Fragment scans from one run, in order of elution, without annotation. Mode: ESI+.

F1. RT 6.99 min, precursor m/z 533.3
{"peaks": [[533.3,100],[175.1,26],[126.2,16],[129.2,16],[84.2,15],[311.2,14],[118.1,12],[345.2,12],[138.1,10],[413.3,9]]}

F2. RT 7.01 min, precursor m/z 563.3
{"peaks": [[563.3,100],[257.2,24],[377.2,22],[189.2,18],[309.2,16],[129.2,14],[126.2,12],[188.1,11],[443.3,11],[84.2,10]]}

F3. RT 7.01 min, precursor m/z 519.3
{"peaks": [[519.3,100],[175.1,19],[115.2,13],[314.2,11],[112.2,11],[118.1,10],[121.1,7],[138.1,6],[70.2,6],[157.1,6]]}

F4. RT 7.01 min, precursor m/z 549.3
{"peaks": [[549.3,100],[115.2,16],[243.2,16],[188.1,14],[363.2,14],[175.2,14],[295.2,12],[344.2,11],[112.2,10],[121.1,9]]}

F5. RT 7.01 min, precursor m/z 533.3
{"peaks": [[533.3,100],[175.1,28],[126.2,17],[129.2,16],[84.2,15],[311.2,15],[345.2,12],[138.1,12],[118.1,12],[413.3,9]]}

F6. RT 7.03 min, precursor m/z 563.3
{"peaks": [[563.3,100],[257.2,25],[377.2,22],[189.2,18],[309.2,16],[129.2,15],[126.2,12],[188.1,12],[443.3,11],[84.2,10]]}

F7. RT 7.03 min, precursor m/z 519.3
{"peaks": [[519.3,100],[175.1,21],[115.2,16],[314.2,13],[112.2,12],[118.1,10],[121.1,8],[138.1,7],[399.3,7],[331.2,7]]}

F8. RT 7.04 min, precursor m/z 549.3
{"peaks": [[549.3,100],[115.2,20],[243.2,19],[188.1,16],[175.2,15],[363.2,15],[295.2,14],[112.2,12],[344.2,11],[121.1,9]]}

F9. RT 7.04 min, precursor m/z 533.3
{"peaks": [[533.3,100],[175.1,28],[126.2,17],[129.2,16],[84.2,15],[311.2,14],[118.1,12],[345.2,12],[138.1,11],[413.3,10]]}

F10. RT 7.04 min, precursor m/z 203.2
{"peaks": [[203.2,100],[147.2,38],[105.1,37],[119.2,33],[109.2,14],[133.2,14],[91.1,13],[161.2,10],[123.2,10],[159.2,4]]}

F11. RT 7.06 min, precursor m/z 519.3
{"peaks": [[519.3,100],[175.1,36],[115.2,27],[314.2,25],[112.2,22],[118.1,18],[399.3,15],[121.1,14],[331.2,13],[138.1,13]]}

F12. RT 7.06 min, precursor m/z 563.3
{"peaks": [[563.3,100],[257.2,21],[189.2,17],[377.2,17],[129.2,13],[309.2,13],[126.2,11],[188.1,10],[84.2,10],[138.1,8]]}

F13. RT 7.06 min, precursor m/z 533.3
{"peaks": [[533.3,100],[175.1,29],[129.2,18],[84.2,16],[126.2,16],[311.2,16],[345.2,13],[138.1,12],[118.1,12],[413.3,10]]}

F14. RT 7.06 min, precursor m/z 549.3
{"peaks": [[549.3,100],[115.2,22],[243.2,22],[175.2,19],[188.1,17],[295.2,15],[363.2,14],[112.2,14],[344.2,11],[121.1,10]]}

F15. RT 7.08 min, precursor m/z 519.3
{"peaks": [[519.3,100],[175.1,36],[115.2,27],[314.2,25],[112.2,22],[118.1,18],[399.3,15],[121.1,14],[331.2,13],[138.1,13]]}

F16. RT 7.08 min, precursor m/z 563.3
{"peaks": [[563.3,100],[257.2,23],[189.2,18],[377.2,17],[129.2,15],[309.2,14],[126.2,12],[188.1,12],[84.2,12],[138.1,9]]}

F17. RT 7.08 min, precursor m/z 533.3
{"peaks": [[533.3,100],[175.1,26],[84.2,17],[129.2,17],[126.2,16],[311.2,15],[118.1,11],[138.1,11],[345.2,11],[413.3,10]]}

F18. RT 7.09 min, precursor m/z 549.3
{"peaks": [[549.3,100],[115.2,22],[243.2,20],[188.1,18],[175.2,16],[363.2,16],[112.2,14],[295.2,14],[344.2,11],[235.1,8]]}

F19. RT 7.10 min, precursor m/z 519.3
{"peaks": [[519.3,100],[175.1,33],[115.2,24],[314.2,23],[112.2,20],[118.1,17],[399.3,13],[121.1,13],[138.1,12],[331.2,12]]}

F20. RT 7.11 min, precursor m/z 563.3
{"peaks": [[563.3,100],[257.2,24],[189.2,21],[377.2,18],[129.2,17],[309.2,15],[126.2,14],[188.1,13],[84.2,12],[138.1,9]]}

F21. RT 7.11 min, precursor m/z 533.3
{"peaks": [[533.3,100],[175.1,26],[126.2,17],[84.2,16],[129.2,15],[311.2,15],[118.1,12],[345.2,11],[138.1,10],[413.3,9]]}

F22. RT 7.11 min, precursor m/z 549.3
{"peaks": [[549.3,100],[115.2,22],[243.2,20],[188.1,20],[363.2,18],[175.2,16],[295.2,15],[121.1,12],[344.2,12],[112.2,11]]}

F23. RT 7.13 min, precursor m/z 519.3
{"peaks": [[519.3,100],[175.1,26],[115.2,20],[314.2,18],[112.2,16],[118.1,13],[121.1,10],[399.3,10],[138.1,9],[331.2,9]]}

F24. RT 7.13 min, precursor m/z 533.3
{"peaks": [[533.3,100],[175.1,26],[126.2,16],[84.2,16],[129.2,15],[311.2,14],[118.1,12],[345.2,12],[138.1,11],[413.3,9]]}

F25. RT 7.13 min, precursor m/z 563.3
{"peaks": [[563.3,100],[257.2,22],[189.2,21],[377.2,19],[129.2,16],[309.2,14],[126.2,13],[84.2,13],[188.1,13],[138.1,9]]}

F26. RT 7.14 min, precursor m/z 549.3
{"peaks": [[549.3,100],[115.2,25],[243.2,21],[175.2,19],[363.2,14],[295.2,12],[112.2,12],[121.1,11],[344.2,10],[70.2,8]]}

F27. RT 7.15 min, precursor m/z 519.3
{"peaks": [[519.3,100],[175.1,22],[115.2,16],[314.2,14],[112.2,14],[118.1,11],[121.1,9],[70.2,8],[399.3,8],[138.1,8]]}

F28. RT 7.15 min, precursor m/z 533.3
{"peaks": [[533.3,100],[175.1,24],[129.2,15],[126.2,15],[84.2,14],[311.2,14],[345.2,11],[118.1,11],[138.1,11],[413.3,9]]}

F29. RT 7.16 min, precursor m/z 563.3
{"peaks": [[563.3,100],[257.2,20],[189.2,16],[377.2,16],[129.2,13],[309.2,13],[126.2,11],[188.1,10],[84.2,9],[443.3,8]]}

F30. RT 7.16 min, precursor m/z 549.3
{"peaks": [[549.3,100],[115.2,22],[243.2,18],[175.2,16],[295.2,16],[363.2,15],[344.2,14],[112.2,13],[70.2,8],[138.1,5]]}

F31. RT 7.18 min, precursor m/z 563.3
{"peaks": [[563.3,100],[257.2,20],[377.2,19],[189.2,16],[309.2,14],[129.2,13],[126.2,11],[188.1,11],[84.2,10],[443.3,9]]}

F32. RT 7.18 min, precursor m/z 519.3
{"peaks": [[519.3,100],[175.1,22],[115.2,17],[112.2,13],[314.2,13],[118.1,11],[121.1,9],[157.1,7],[138.1,7],[70.2,7]]}

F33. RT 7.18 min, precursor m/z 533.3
{"peaks": [[533.3,100],[175.1,26],[126.2,16],[129.2,15],[84.2,14],[311.2,14],[345.2,11],[118.1,11],[138.1,10],[413.3,9]]}

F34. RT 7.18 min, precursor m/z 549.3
{"peaks": [[549.3,100],[115.2,20],[175.2,19],[243.2,19],[363.2,16],[112.2,14],[295.2,12],[70.2,11],[121.1,10],[344.2,9]]}

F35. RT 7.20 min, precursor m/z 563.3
{"peaks": [[563.3,100],[257.2,24],[189.2,21],[377.2,20],[129.2,16],[309.2,16],[84.2,13],[188.1,13],[126.2,13],[138.1,9]]}

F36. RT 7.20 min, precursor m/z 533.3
{"peaks": [[533.3,100],[175.1,21],[311.2,12],[129.2,12],[126.2,12],[84.2,11],[345.2,10],[118.1,9],[413.3,9],[138.1,8]]}

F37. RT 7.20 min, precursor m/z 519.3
{"peaks": [[519.3,100],[175.1,26],[115.2,19],[112.2,15],[118.1,14],[314.2,14],[121.1,10],[70.2,9],[138.1,9],[157.1,9]]}

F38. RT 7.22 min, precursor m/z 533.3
{"peaks": [[533.3,100],[175.1,27],[311.2,17],[126.2,16],[129.2,16],[345.2,15],[84.2,14],[413.3,14],[118.1,12],[138.1,11]]}

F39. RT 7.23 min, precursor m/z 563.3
{"peaks": [[563.3,100],[257.2,24],[189.2,20],[129.2,19],[377.2,17],[309.2,17],[188.1,14],[126.2,14],[84.2,13],[138.1,11]]}

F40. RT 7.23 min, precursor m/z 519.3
{"peaks": [[519.3,100],[175.1,25],[115.2,19],[112.2,16],[118.1,13],[314.2,12],[121.1,11],[157.1,9],[138.1,9],[70.2,8]]}

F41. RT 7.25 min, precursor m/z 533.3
{"peaks": [[533.3,100],[175.1,24],[311.2,15],[126.2,15],[129.2,14],[84.2,13],[345.2,13],[413.3,12],[118.1,11],[138.1,10]]}

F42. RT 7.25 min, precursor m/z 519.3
{"peaks": [[519.3,100],[175.1,30],[115.2,20],[112.2,18],[314.2,17],[118.1,12],[70.2,11],[121.1,10],[138.1,9],[157.1,9]]}

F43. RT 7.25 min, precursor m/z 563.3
{"peaks": [[563.3,100],[257.2,28],[189.2,21],[377.2,19],[129.2,17],[126.2,17],[309.2,16],[84.2,12],[138.1,11],[443.3,8]]}

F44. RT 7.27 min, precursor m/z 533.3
{"peaks": [[533.3,100],[175.1,29],[126.2,17],[129.2,17],[84.2,16],[311.2,16],[345.2,14],[118.1,12],[413.3,12],[138.1,12]]}

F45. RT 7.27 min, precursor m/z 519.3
{"peaks": [[519.3,100],[175.1,24],[115.2,21],[314.2,16],[112.2,14],[118.1,13],[121.1,11],[70.2,10],[138.1,10],[157.1,10]]}

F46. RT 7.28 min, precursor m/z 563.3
{"peaks": [[563.3,100],[257.2,22],[189.2,18],[129.2,18],[84.2,17],[377.2,17],[126.2,15],[309.2,14],[138.1,10],[159.1,4]]}

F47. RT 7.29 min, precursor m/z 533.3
{"peaks": [[533.3,100],[175.1,34],[84.2,22],[129.2,21],[126.2,21],[311.2,18],[118.1,14],[345.2,14],[138.1,13],[413.3,11]]}

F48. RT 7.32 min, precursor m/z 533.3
{"peaks": [[533.3,100],[175.1,29],[84.2,20],[126.2,20],[129.2,18],[311.2,14],[345.2,14],[118.1,13],[138.1,11],[413.3,10]]}

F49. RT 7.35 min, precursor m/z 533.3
{"peaks": [[533.3,100],[175.1,29],[129.2,20],[126.2,18],[84.2,18],[118.1,16],[311.2,14],[345.2,12],[413.3,10],[157.1,9]]}

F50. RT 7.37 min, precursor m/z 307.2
{"peaks": [[275.2,100],[257.2,52],[93.2,45],[105.1,44],[91.1,41],[119.2,40],[135.1,36],[131.2,35],[201.2,34],[229.2,32]]}

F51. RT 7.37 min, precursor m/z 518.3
{"peaks": [[127.1,100],[474.3,96],[185.1,45],[257.2,12],[126.1,8],[275.2,7],[159.1,7],[210.1,6],[115.2,5],[131.2,4]]}

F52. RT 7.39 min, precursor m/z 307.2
{"peaks": [[275.2,100],[257.2,50],[135.1,43],[105.1,41],[119.2,40],[93.2,36],[91.1,36],[201.2,33],[109.1,33],[229.2,31]]}

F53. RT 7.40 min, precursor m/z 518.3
{"peaks": [[127.1,100],[474.3,95],[185.1,43],[257.2,11],[126.1,8],[210.1,7],[275.2,5],[113.2,5],[143.1,4]]}

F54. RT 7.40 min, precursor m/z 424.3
{"peaks": [[424.3,100],[316.2,29],[242.2,26],[284.2,17],[118.2,12],[392.2,10],[256.2,7],[186.1,5],[174.1,4],[146.1,3]]}

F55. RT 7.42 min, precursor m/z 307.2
{"peaks": [[275.2,100],[135.1,44],[257.2,40],[109.1,36],[105.1,30],[93.2,28],[119.2,27],[247.2,27],[91.1,25],[201.2,24]]}

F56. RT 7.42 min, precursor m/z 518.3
{"peaks": [[127.1,100],[474.3,91],[185.1,40],[518.3,21],[257.2,11],[275.2,8],[159.1,6],[415.2,6],[113.2,4]]}

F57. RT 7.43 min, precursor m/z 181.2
{"peaks": [[163.2,100],[107.2,20],[95.2,15],[81.2,15],[121.2,7]]}

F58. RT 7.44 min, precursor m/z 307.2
{"peaks": [[275.2,100],[135.1,54],[109.1,38],[257.2,37],[247.2,28],[93.2,28],[91.1,27],[105.1,26],[119.2,26],[201.2,20]]}

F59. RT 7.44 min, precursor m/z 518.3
{"peaks": [[127.1,100],[474.3,88],[185.1,40],[518.3,20],[257.2,10],[126.1,9],[415.2,7],[173.1,6],[275.2,6],[159.1,5]]}

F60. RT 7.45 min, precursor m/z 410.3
{"peaks": [[393.3,100],[361.2,54],[333.3,52],[110.1,50],[291.2,29],[319.2,12],[195.1,9],[235.2,4]]}

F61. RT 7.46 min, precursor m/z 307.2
{"peaks": [[275.2,100],[135.1,52],[109.1,39],[257.2,35],[93.2,26],[247.2,26],[91.1,26],[119.2,25],[105.1,23],[201.2,20]]}

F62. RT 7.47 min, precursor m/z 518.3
{"peaks": [[127.1,100],[474.3,97],[185.1,44],[518.3,23],[257.2,11],[173.1,6],[415.2,6],[159.1,5],[275.2,5],[113.2,4]]}

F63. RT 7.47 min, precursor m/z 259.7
{"peaks": [[185.1,100],[126.1,89],[229.1,69],[91.1,62],[170.1,45],[120.1,36],[180.1,32],[206.1,30],[131.1,30],[117.1,30]]}

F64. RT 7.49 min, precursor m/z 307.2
{"peaks": [[275.2,100],[135.1,57],[109.1,36],[257.2,35],[247.2,28],[91.1,26],[119.2,26],[105.1,25],[93.2,23],[81.2,21]]}

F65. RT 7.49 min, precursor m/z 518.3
{"peaks": [[127.1,100],[474.3,86],[185.1,41],[518.3,17],[257.2,9],[159.1,6],[210.1,5],[173.1,5],[275.2,5],[415.2,5]]}

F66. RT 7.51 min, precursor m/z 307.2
{"peaks": [[275.2,100],[135.1,63],[109.1,42],[257.2,35],[247.2,30],[105.1,29],[91.1,29],[119.2,29],[93.2,27],[273.2,25]]}

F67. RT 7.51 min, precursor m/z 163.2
{"peaks": [[163.2,100],[107.2,37],[79.1,20],[93.2,20],[121.2,14],[67.2,2]]}

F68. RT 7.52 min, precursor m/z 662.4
{"peaks": [[662.4,100],[159.1,39],[301.2,26],[318.2,12],[235.1,11],[277.2,11],[115.2,10],[542.3,7],[359.2,6],[70.2,3]]}

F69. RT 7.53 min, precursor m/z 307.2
{"peaks": [[275.2,100],[135.1,54],[109.1,45],[257.2,33],[273.2,31],[93.2,29],[91.1,29],[105.1,28],[247.2,27],[119.2,27]]}

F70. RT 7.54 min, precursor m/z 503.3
{"peaks": [[503.3,100],[112.2,24],[115.2,24],[159.1,17],[121.1,14],[70.2,13],[298.2,8],[239.2,5],[315.2,4],[256.2,4]]}

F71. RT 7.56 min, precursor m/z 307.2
{"peaks": [[275.2,100],[135.1,46],[257.2,46],[109.1,33],[105.1,33],[93.2,31],[91.1,31],[119.2,30],[247.2,25],[201.2,24]]}

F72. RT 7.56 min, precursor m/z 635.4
{"peaks": [[329.2,100],[327.2,20],[330.2,19]]}

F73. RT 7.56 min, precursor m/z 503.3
{"peaks": [[503.3,100],[115.2,28],[112.2,27],[159.1,18],[121.1,17],[70.2,15],[138.1,12],[298.2,9],[239.2,6],[315.2,5]]}

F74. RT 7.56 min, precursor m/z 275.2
{"peaks": [[275.2,100],[135.1,68],[109.1,34],[91.1,16],[79.1,15],[247.2,15],[105.1,15],[119.2,11],[147.1,6],[151.1,6]]}

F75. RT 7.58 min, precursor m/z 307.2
{"peaks": [[275.2,100],[257.2,45],[135.1,42],[91.1,35],[105.1,35],[109.1,34],[119.2,33],[93.2,30],[201.2,26],[229.2,24]]}

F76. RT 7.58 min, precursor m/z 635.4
{"peaks": [[329.2,100],[330.2,19],[327.2,19]]}

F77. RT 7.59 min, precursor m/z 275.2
{"peaks": [[275.2,100],[135.1,67],[109.1,47],[91.1,22],[247.2,18],[105.1,16],[119.2,14],[145.2,8],[131.2,7],[149.1,6]]}

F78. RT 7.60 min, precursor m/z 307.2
{"peaks": [[275.2,100],[135.1,58],[109.1,39],[257.2,34],[247.2,29],[91.1,28],[105.1,27],[93.2,27],[119.2,26],[307.2,23]]}

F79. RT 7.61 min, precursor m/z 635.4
{"peaks": [[329.2,100],[327.2,30],[330.2,19]]}

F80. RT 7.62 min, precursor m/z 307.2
{"peaks": [[275.2,100],[135.1,72],[109.1,51],[247.2,33],[307.2,20],[81.2,19],[79.1,19],[93.2,19],[257.2,18],[91.1,15]]}

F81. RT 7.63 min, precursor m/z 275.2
{"peaks": [[275.2,100],[135.1,93],[109.1,66],[79.1,20],[247.2,17],[105.1,12],[257.2,8],[137.1,7],[151.1,7],[123.1,6]]}

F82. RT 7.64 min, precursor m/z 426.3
{"peaks": [[426.3,100],[318.2,26],[230.2,24],[244.2,24],[394.3,16],[246.2,16],[286.2,16],[408.3,16],[188.2,10],[376.3,9]]}

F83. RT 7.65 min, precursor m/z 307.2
{"peaks": [[275.2,100],[135.1,79],[109.1,56],[247.2,35],[307.2,22],[81.2,22],[79.1,21],[257.2,20],[93.2,19],[273.2,18]]}

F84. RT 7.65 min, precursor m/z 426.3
{"peaks": [[426.3,100],[318.2,27],[230.2,24],[244.2,22],[286.2,17],[394.3,17],[408.3,17],[246.2,15],[188.2,11],[376.3,10]]}

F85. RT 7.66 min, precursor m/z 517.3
{"peaks": [[517.3,100],[210.1,31],[84.2,28],[126.2,26],[129.2,21],[329.2,12],[246.2,5],[144.2,4]]}

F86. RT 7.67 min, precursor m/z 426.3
{"peaks": [[426.3,100],[318.2,33],[230.2,27],[244.2,27],[286.2,19],[246.2,19],[394.3,17],[408.3,16],[188.2,14],[376.3,10]]}

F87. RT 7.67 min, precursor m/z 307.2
{"peaks": [[275.2,100],[135.1,63],[109.1,48],[247.2,35],[273.2,29],[307.2,23],[105.1,19],[121.1,19],[91.1,19],[81.2,18]]}

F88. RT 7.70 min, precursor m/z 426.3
{"peaks": [[426.3,100],[318.2,30],[230.2,27],[244.2,26],[286.2,17],[246.2,17],[408.3,17],[394.3,15],[188.2,12],[376.3,10]]}

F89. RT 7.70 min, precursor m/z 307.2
{"peaks": [[275.2,100],[135.1,57],[273.2,50],[91.1,48],[109.1,45],[121.1,38],[307.2,32],[105.1,31],[291.2,27],[247.2,26]]}

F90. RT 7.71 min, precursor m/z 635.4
{"peaks": [[327.2,100],[329.2,77],[331.2,33]]}

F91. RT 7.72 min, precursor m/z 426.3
{"peaks": [[426.3,100],[318.2,32],[230.2,28],[244.2,26],[246.2,18],[286.2,17],[408.3,17],[394.3,14],[188.2,13],[376.3,11]]}

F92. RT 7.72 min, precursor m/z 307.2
{"peaks": [[275.2,100],[135.1,67],[109.1,48],[273.2,36],[91.1,35],[121.1,34],[247.2,33],[307.2,33],[105.1,25],[291.2,22]]}

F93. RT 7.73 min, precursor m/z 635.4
{"peaks": [[327.2,100],[329.2,95],[331.2,35]]}

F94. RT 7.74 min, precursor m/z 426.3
{"peaks": [[426.3,100],[318.2,27],[230.2,25],[244.2,23],[286.2,16],[246.2,16],[394.3,16],[408.3,16],[188.2,11],[376.3,9]]}

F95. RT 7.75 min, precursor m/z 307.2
{"peaks": [[275.2,100],[135.1,74],[109.1,51],[91.1,41],[307.2,34],[121.1,33],[273.2,33],[247.2,32],[105.1,22],[291.2,22]]}

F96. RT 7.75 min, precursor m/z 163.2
{"peaks": [[163.2,100],[107.2,39],[95.2,21],[79.1,20],[93.2,19],[81.2,17],[91.1,15],[121.2,14],[67.2,2]]}

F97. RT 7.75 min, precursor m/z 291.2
{"peaks": [[91.1,100],[121.1,97],[105.1,53],[175.2,47],[291.2,41],[231.2,36],[119.2,33],[259.2,27],[203.2,27],[133.2,26]]}

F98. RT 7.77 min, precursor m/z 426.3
{"peaks": [[426.3,100],[318.2,30],[394.3,28],[230.2,27],[244.2,26],[246.2,17],[286.2,17],[408.3,15],[188.2,13],[376.3,11]]}

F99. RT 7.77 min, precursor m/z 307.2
{"peaks": [[275.2,100],[273.2,93],[91.1,90],[135.1,75],[121.1,69],[291.2,60],[109.1,57],[105.1,49],[119.2,35],[307.2,34]]}

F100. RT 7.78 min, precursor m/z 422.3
{"peaks": [[422.3,100],[95.1,12],[390.2,12],[195.1,5]]}

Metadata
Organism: Streptomyces sp.
Strain: SCSIO 001680 (strain 63)
Medium: R5A
Method: positive mode LC-MS/MS
Material: culture supernatant and cell pellet extract
Time: 6 days
Title: Streptomyces sp. SCSIO 001680 associated with nudibranch
Accession: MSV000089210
